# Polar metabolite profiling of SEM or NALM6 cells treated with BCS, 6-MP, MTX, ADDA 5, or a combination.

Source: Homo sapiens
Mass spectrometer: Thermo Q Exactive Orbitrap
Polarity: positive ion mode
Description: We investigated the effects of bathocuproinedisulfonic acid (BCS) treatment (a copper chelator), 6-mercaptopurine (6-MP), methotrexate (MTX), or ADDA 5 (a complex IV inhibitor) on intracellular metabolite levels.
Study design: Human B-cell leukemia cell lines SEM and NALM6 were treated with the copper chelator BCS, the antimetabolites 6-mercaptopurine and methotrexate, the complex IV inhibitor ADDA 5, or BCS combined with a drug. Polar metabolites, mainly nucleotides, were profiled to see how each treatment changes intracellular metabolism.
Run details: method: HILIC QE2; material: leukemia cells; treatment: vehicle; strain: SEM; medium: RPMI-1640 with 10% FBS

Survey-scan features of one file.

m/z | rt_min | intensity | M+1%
396.113 | 8.63 | 2.6e5 | -
182.045 | 8.63 | 2.4e5 | -
181.038 | 8.63 | 1.9e5 | -
124.073 | 8.70 | 3.8e5 | -
412.117 | 8.70 | 2.3e5 | -
106.086 | 8.70 | 2.3e5 | -
218.113 | 8.70 | 1.3e5 | -
128.071 | 8.70 | 1.3e5 | -
113.107 | 8.70 | 1.2e5 | -
197.056 | 8.73 | 1.1e6 | -
143.045 | 8.73 | 4.3e5 | -
170.045 | 8.73 | 4.1e5 | -
111.019 | 8.73 | 2.0e5 | -
204.064 | 8.73 | 1.7e5 | -
179.045 | 8.73 | 1.6e5 | -
124.999 | 8.75 | 8.0e5 | -
255.058 | 8.75 | 7.4e5 | -
294.109 | 8.75 | 5.3e5 | -
149.035 | 8.75 | 3.2e5 | -
310.112 | 8.75 | 2.9e5 | -
295.113 | 8.75 | 2.2e5 | -
405.113 | 8.75 | 2.1e5 | -
310.123 | 8.75 | 2.1e5 | -
146.165 | 8.75 | 1.6e5 | -
284.106 | 8.75 | 1.5e5 | -
433.330 | 8.75 | 1.4e5 | -
363.103 | 8.75 | 9.3e4 | -
114.055 | 8.78 | 1.0e6 | -
355.067 | 8.78 | 6.6e5 | -
322.124 | 8.78 | 5.6e5 | -
199.060 | 8.78 | 2.6e5 | -
98.984 | 8.78 | 2.0e5 | -
258.132 | 8.78 | 2.0e5 | -
380.167 | 8.78 | 1.5e5 | -
416.997 | 8.78 | 1.5e5 | -
221.077 | 8.78 | 1.4e5 | -
129.102 | 8.78 | 1.2e5 | -
329.005 | 8.78 | 1.2e5 | -
228.232 | 8.78 | 9.1e4 | -
132.072 | 8.82 | 2.4e5 | -
385.051 | 8.82 | 2.0e5 | -
354.987 | 8.82 | 1.7e5 | -
200.184 | 8.82 | 1.3e5 | -
163.112 | 8.82 | 1.2e5 | -
327.008 | 8.82 | 1.1e5 | -
273.032 | 8.82 | 1.0e5 | -
128.107 | 8.82 | 9.8e4 | -
280.091 | 8.85 | 1.0e6 | -
124.999 | 8.85 | 8.7e5 | -
296.097 | 8.85 | 8.6e5 | -
293.086 | 8.85 | 8.1e5 | 14
319.063 | 8.85 | 7.9e5 | -
251.124 | 8.85 | 7.2e5 | -
159.076 | 8.85 | 6.0e5 | -
296.131 | 8.85 | 4.9e5 | -
259.107 | 8.85 | 4.4e5 | -
133.080 | 8.85 | 3.9e5 | -
315.068 | 8.85 | 3.8e5 | -
305.097 | 8.85 | 3.6e5 | -
363.070 | 8.85 | 3.0e5 | -
135.096 | 8.85 | 3.0e5 | -
314.107 | 8.85 | 2.9e5 | -
123.040 | 8.85 | 2.9e5 | -
309.129 | 8.85 | 2.5e5 | -
164.091 | 8.85 | 2.4e5 | -
151.087 | 8.85 | 2.0e5 | -
86.096 | 8.85 | 2.0e5 | -
128.143 | 8.85 | 1.7e5 | -
300.070 | 8.85 | 1.6e5 | -
211.019 | 8.85 | 1.5e5 | -
130.159 | 8.85 | 1.4e5 | -
358.114 | 8.85 | 1.4e5 | -
173.201 | 8.85 | 1.4e5 | -
71.073 | 8.85 | 1.3e5 | -
227.183 | 8.85 | 1.1e5 | -
172.133 | 8.85 | 1.0e5 | -
454.119 | 8.85 | 1.0e5 | -
406.097 | 8.85 | 1.0e5 | -
181.049 | 8.85 | 9.7e4 | -
339.102 | 8.85 | 9.7e4 | -
191.066 | 8.87 | 1.1e6 | -
275.076 | 8.87 | 1.0e6 | 12
110.071 | 8.87 | 8.2e5 | -
408.113 | 8.87 | 7.8e5 | 18
129.066 | 8.87 | 5.9e5 | -
390.059 | 8.87 | 5.6e5 | -
113.035 | 8.87 | 4.9e5 | -
213.048 | 8.87 | 4.5e5 | -
405.208 | 8.87 | 2.6e5 | -
395.015 | 8.87 | 2.4e5 | -
297.057 | 8.87 | 2.4e5 | -
286.053 | 8.87 | 2.3e5 | -
189.196 | 8.87 | 2.2e5 | -
331.113 | 8.87 | 1.7e5 | -
293.010 | 8.87 | 1.6e5 | -
284.076 | 8.87 | 1.5e5 | -
345.091 | 8.87 | 1.4e5 | -
431.079 | 8.87 | 1.4e5 | -
198.185 | 8.87 | 1.3e5 | -
198.076 | 8.87 | 1.3e5 | -
164.143 | 8.87 | 1.1e5 | -
216.050 | 8.87 | 1.1e5 | -
239.149 | 8.87 | 1.0e5 | -
102.091 | 8.87 | 9.9e4 | -
414.059 | 8.87 | 9.6e4 | -
322.113 | 8.90 | 1.8e5 | -
237.108 | 8.90 | 1.5e5 | -
128.118 | 8.92 | 5.1e5 | -
124.081 | 8.92 | 1.4e5 | -
430.108 | 8.95 | 1.0e6 | 15
164.085 | 8.95 | 6.0e5 | -
380.081 | 8.95 | 4.7e5 | -
223.092 | 8.95 | 4.3e5 | -
334.124 | 8.95 | 3.1e5 | -
119.045 | 8.95 | 2.7e5 | -
194.052 | 8.95 | 2.7e5 | -
345.077 | 8.95 | 2.3e5 | -
285.104 | 8.95 | 2.0e5 | -
379.098 | 8.95 | 2.0e5 | -
281.096 | 8.95 | 1.7e5 | -
353.118 | 8.95 | 1.6e5 | -
343.076 | 8.95 | 1.5e5 | -
211.071 | 8.95 | 1.5e5 | -
279.091 | 8.95 | 1.5e5 | -
182.052 | 8.95 | 1.3e5 | -
147.092 | 8.95 | 1.2e5 | -
317.097 | 8.95 | 9.3e4 | -
361.123 | 8.95 | 9.3e4 | -
352.320 | 8.95 | 9.3e4 | -
124.092 | 8.97 | 3.1e5 | -
124.091 | 9.00 | 2.6e5 | -
391.097 | 9.02 | 4.9e5 | -
207.098 | 9.02 | 3.2e5 | -
72.081 | 9.02 | 2.5e5 | -
248.035 | 9.02 | 2.1e5 | -
582.988 | 9.02 | 2.0e5 | -
358.072 | 9.02 | 1.8e5 | -
384.090 | 9.02 | 1.7e5 | -
276.090 | 9.02 | 1.6e5 | -
267.118 | 9.02 | 1.5e5 | -
370.052 | 9.02 | 1.2e5 | -
377.166 | 9.02 | 1.2e5 | -
233.046 | 9.02 | 1.0e5 | -
356.071 | 9.02 | 1.0e5 | -
118.050 | 9.02 | 9.6e4 | -
125.084 | 9.05 | 5.4e5 | -
166.109 | 9.05 | 4.3e5 | -
167.093 | 9.05 | 4.1e5 | -
111.066 | 9.05 | 4.0e5 | -
112.051 | 9.05 | 2.3e5 | -
96.068 | 9.05 | 1.5e5 | -
388.086 | 9.05 | 9.2e4 | -
140.082 | 9.07 | 1.0e6 | -
112.087 | 9.07 | 7.7e5 | -
137.082 | 9.07 | 7.2e5 | -
81.045 | 9.07 | 6.6e5 | -
179.093 | 9.07 | 6.3e5 | -
126.103 | 9.07 | 5.5e5 | -
125.082 | 9.07 | 5.1e5 | -
99.055 | 9.07 | 5.1e5 | -
87.092 | 9.07 | 5.1e5 | -
122.071 | 9.07 | 4.7e5 | -
113.071 | 9.07 | 4.5e5 | -
153.077 | 9.07 | 4.3e5 | -
102.066 | 9.07 | 4.1e5 | -
117.066 | 9.07 | 4.1e5 | -
142.098 | 9.07 | 3.7e5 | -
75.055 | 9.07 | 3.3e5 | -
155.093 | 9.07 | 3.2e5 | -
114.066 | 9.07 | 3.1e5 | -
87.055 | 9.07 | 2.3e5 | -
139.098 | 9.07 | 2.3e5 | -
197.103 | 9.07 | 2.2e5 | -
95.060 | 9.07 | 1.9e5 | -
169.108 | 9.07 | 1.9e5 | -
181.108 | 9.07 | 1.6e5 | -
115.050 | 9.07 | 1.6e5 | -
127.087 | 9.07 | 1.5e5 | -
141.077 | 9.07 | 1.5e5 | -
152.082 | 9.07 | 1.4e5 | -
163.098 | 9.10 | 6.8e5 | -
139.074 | 9.10 | 4.9e5 | -
100.063 | 9.10 | 4.6e5 | -
85.040 | 9.10 | 4.4e5 | -
123.079 | 9.10 | 3.2e5 | -
72.068 | 9.10 | 1.9e5 | -
82.053 | 9.10 | 1.1e5 | -
686.097 | 9.12 | 4.5e5 | -
136.087 | 9.12 | 2.3e5 | -
460.203 | 9.12 | 1.6e5 | -
138.103 | 9.12 | 1.5e5 | -
73.790 | 9.15 | 4.3e5 | -
428.036 | 9.15 | 2.3e5 | -
437.092 | 9.17 | 8.0e5 | -
123.055 | 9.17 | 7.4e5 | -
192.087 | 9.17 | 6.6e5 | -
848.131 | 9.17 | 2.2e5 | -
211.108 | 9.17 | 2.0e5 | -
282.081 | 9.17 | 1.9e5 | -
195.123 | 9.17 | 1.9e5 | -
387.102 | 9.17 | 1.5e5 | -
421.107 | 9.17 | 1.5e5 | -
330.081 | 9.17 | 1.4e5 | -
270.102 | 9.17 | 1.3e5 | -
323.080 | 9.17 | 1.1e5 | -
365.070 | 9.17 | 1.1e5 | -
338.341 | 9.17 | 9.1e4 | -
236.076 | 9.19 | 9.4e5 | -
153.029 | 9.19 | 4.7e5 | -
130.088 | 9.19 | 3.6e5 | -
148.004 | 9.19 | 3.4e5 | -
110.027 | 9.19 | 2.6e5 | -
129.066 | 9.22 | 6.9e5 | -
183.040 | 9.22 | 6.5e5 | -
169.058 | 9.22 | 5.0e5 | -
187.126 | 9.22 | 4.1e5 | -
128.018 | 9.22 | 2.6e5 | -
167.048 | 9.22 | 2.5e5 | -
486.071 | 9.22 | 2.1e5 | -
75.031 | 9.22 | 1.7e5 | -
332.561 | 9.22 | 1.6e5 | -
232.081 | 9.24 | 1.2e6 | 16
416.066 | 9.24 | 4.4e5 | -
112.039 | 9.24 | 3.5e5 | -
507.126 | 9.24 | 2.3e5 | -
123.100 | 9.24 | 1.8e5 | -
377.038 | 9.24 | 1.7e5 | -
274.054 | 9.24 | 1.3e5 | -
243.097 | 9.27 | 4.9e5 | -
394.078 | 9.27 | 4.0e5 | -
567.051 | 9.27 | 3.1e5 | -
172.141 | 9.27 | 1.7e5 | -
351.055 | 9.27 | 1.6e5 | -
209.077 | 9.29 | 7.9e5 | -
144.982 | 9.29 | 5.7e5 | -
420.331 | 9.29 | 4.7e5 | -
178.043 | 9.29 | 4.6e5 | -
85.052 | 9.29 | 4.2e5 | -
147.056 | 9.29 | 2.7e5 | -
80.049 | 9.29 | 2.5e5 | -
626.978 | 9.29 | 2.5e5 | -
130.062 | 9.29 | 2.4e5 | -
127.050 | 9.29 | 2.3e5 | -
163.133 | 9.29 | 2.1e5 | -
307.113 | 9.29 | 2.0e5 | -
392.287 | 9.32 | 5.5e5 | -
222.061 | 9.32 | 4.6e5 | -
130.060 | 9.32 | 4.1e5 | -
245.065 | 9.32 | 3.4e5 | -
130.069 | 9.32 | 2.8e5 | -
150.027 | 9.32 | 2.6e5 | -
146.980 | 9.32 | 2.6e5 | -
130.064 | 9.32 | 2.3e5 | -
360.149 | 9.32 | 2.1e5 | -
118.050 | 9.32 | 1.5e5 | -
317.078 | 9.32 | 1.4e5 | -
74.024 | 9.34 | 7.6e5 | -
551.073 | 9.34 | 6.4e5 | -
158.154 | 9.34 | 5.6e5 | -
181.097 | 9.34 | 4.4e5 | -
473.119 | 9.34 | 3.6e5 | -
136.112 | 9.34 | 2.5e5 | -
376.042 | 9.34 | 2.3e5 | -
89.060 | 9.34 | 1.5e5 | -
312.082 | 9.34 | 1.3e5 | -
113.071 | 9.34 | 1.2e5 | -
266.087 | 9.36 | 6.8e5 | -
267.061 | 9.36 | 5.4e5 | -
311.050 | 9.36 | 4.9e5 | -
399.012 | 9.36 | 4.5e5 | -
248.076 | 9.36 | 4.4e5 | -
133.065 | 9.36 | 4.3e5 | -
379.086 | 9.36 | 2.5e5 | -
70.029 | 9.36 | 2.5e5 | -
342.102 | 9.36 | 2.4e5 | -
492.114 | 9.36 | 2.1e5 | -
199.071 | 9.36 | 2.1e5 | -
163.050 | 9.36 | 2.1e5 | -
421.107 | 9.36 | 2.0e5 | -
472.129 | 9.36 | 1.7e5 | -
267.118 | 9.36 | 1.5e5 | -
197.045 | 9.36 | 1.5e5 | -
205.034 | 9.36 | 1.5e5 | -
375.052 | 9.36 | 1.3e5 | -
258.054 | 9.36 | 1.3e5 | -
351.103 | 9.36 | 1.2e5 | -
95.013 | 9.39 | 1.1e6 | -
197.056 | 9.39 | 9.7e5 | -
493.110 | 9.39 | 8.2e5 | -
157.061 | 9.39 | 6.3e5 | -
368.081 | 9.39 | 6.1e5 | -
365.105 | 9.39 | 5.7e5 | -
276.998 | 9.39 | 5.1e5 | -
351.043 | 9.39 | 5.0e5 | -
156.029 | 9.39 | 4.8e5 | -
447.104 | 9.39 | 4.5e5 | 33
306.081 | 9.39 | 4.5e5 | -
365.082 | 9.39 | 4.5e5 | -
237.006 | 9.39 | 4.5e5 | -
274.092 | 9.39 | 3.2e5 | -
363.114 | 9.39 | 3.2e5 | -
344.097 | 9.39 | 3.0e5 | -
255.016 | 9.39 | 3.0e5 | -
456.058 | 9.39 | 2.2e5 | -
289.102 | 9.39 | 2.2e5 | -
190.050 | 9.39 | 1.9e5 | -
334.075 | 9.39 | 1.8e5 | -
354.102 | 9.39 | 1.8e5 | -
273.071 | 9.39 | 1.8e5 | -
244.081 | 9.39 | 1.7e5 | -
183.076 | 9.39 | 1.6e5 | -
517.130 | 9.39 | 1.5e5 | -
339.070 | 9.39 | 1.4e5 | -
354.987 | 9.39 | 1.3e5 | -
223.071 | 9.39 | 1.2e5 | -
386.092 | 9.39 | 1.2e5 | -
788.613 | 9.39 | 1.0e5 | -
227.066 | 9.41 | 1.1e6 | -
382.042 | 9.41 | 1.1e6 | -
375.040 | 9.41 | 9.4e5 | -
74.024 | 9.41 | 9.1e5 | -
134.058 | 9.41 | 6.9e5 | -
179.045 | 9.41 | 6.4e5 | -
204.044 | 9.41 | 4.9e5 | -
209.055 | 9.41 | 4.1e5 | -
377.086 | 9.41 | 3.7e5 | -
190.035 | 9.41 | 3.4e5 | -
234.061 | 9.41 | 3.1e5 | -
265.102 | 9.41 | 3.0e5 | -
111.008 | 9.41 | 2.7e5 | -
264.084 | 9.41 | 2.7e5 | -
435.019 | 9.41 | 2.7e5 | -
373.037 | 9.41 | 2.6e5 | -
181.061 | 9.41 | 2.6e5 | -
259.092 | 9.41 | 2.3e5 | -
385.069 | 9.41 | 2.1e5 | -
350.107 | 9.41 | 1.9e5 | -
213.160 | 9.41 | 1.8e5 | -
320.108 | 9.41 | 1.7e5 | -
458.086 | 9.41 | 1.6e5 | -
346.112 | 9.41 | 1.5e5 | -
375.102 | 9.41 | 1.5e5 | -
262.103 | 9.41 | 1.5e5 | -
208.081 | 9.41 | 1.4e5 | -
350.118 | 9.41 | 1.4e5 | -
359.108 | 9.41 | 1.3e5 | -
347.107 | 9.41 | 1.2e5 | -
423.124 | 9.41 | 1.2e5 | -
430.091 | 9.41 | 1.2e5 | -
143.045 | 9.41 | 1.2e5 | -
194.066 | 9.44 | 1.1e6 | -
378.083 | 9.44 | 1.1e6 | -
136.060 | 9.44 | 9.4e5 | -
393.102 | 9.44 | 9.3e5 | -
173.056 | 9.44 | 8.0e5 | -
90.055 | 9.44 | 7.2e5 | -
291.082 | 9.44 | 7.2e5 | -
188.055 | 9.44 | 6.7e5 | -
324.092 | 9.44 | 5.3e5 | -
128.034 | 9.44 | 4.8e5 | -
318.081 | 9.44 | 4.6e5 | -
429.059 | 9.44 | 4.5e5 | 36
155.045 | 9.44 | 4.5e5 | -
113.023 | 9.44 | 4.4e5 | -
352.087 | 9.44 | 3.7e5 | -
320.060 | 9.44 | 3.6e5 | -
433.093 | 9.44 | 3.2e5 | -
213.087 | 9.44 | 3.0e5 | -
743.088 | 9.44 | 2.9e5 | -
312.092 | 9.44 | 2.6e5 | -
125.076 | 9.44 | 2.5e5 | -
364.098 | 9.44 | 2.2e5 | -
144.029 | 9.44 | 2.2e5 | -
356.058 | 9.44 | 2.1e5 | -
229.082 | 9.44 | 2.1e5 | -
205.082 | 9.44 | 2.0e5 | -
279.090 | 9.44 | 2.0e5 | -
170.045 | 9.44 | 2.0e5 | -
337.030 | 9.44 | 1.9e5 | -
272.076 | 9.44 | 1.9e5 | -
167.034 | 9.44 | 1.7e5 | -
426.123 | 9.44 | 1.7e5 | -
207.061 | 9.44 | 1.6e5 | -
270.054 | 9.44 | 1.5e5 | -
272.087 | 9.44 | 1.4e5 | -
98.024 | 9.44 | 1.3e5 | -
189.196 | 9.44 | 1.2e5 | -
338.071 | 9.44 | 1.2e5 | -
151.050 | 9.44 | 1.2e5 | -
301.066 | 9.44 | 1.2e5 | -
420.318 | 9.44 | 1.1e5 | -
239.066 | 9.46 | 1.0e6 | -
178.071 | 9.46 | 6.9e5 | -
339.103 | 9.46 | 6.3e5 | -
146.045 | 9.46 | 6.0e5 | -
86.060 | 9.46 | 5.5e5 | -
345.042 | 9.46 | 5.5e5 | -
214.032 | 9.46 | 5.4e5 | -
230.027 | 9.46 | 5.2e5 | -
329.048 | 9.46 | 5.0e5 | -
